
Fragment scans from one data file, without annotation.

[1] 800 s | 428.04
-----
197.51;999
110.00;878
348.07;649
136.06;460
140.60;309
344.02;292
147.52;287
424.55;283
238.48;282
283.85;280
117.00;271
120.30;270
247.95;268
346.79;268
-----
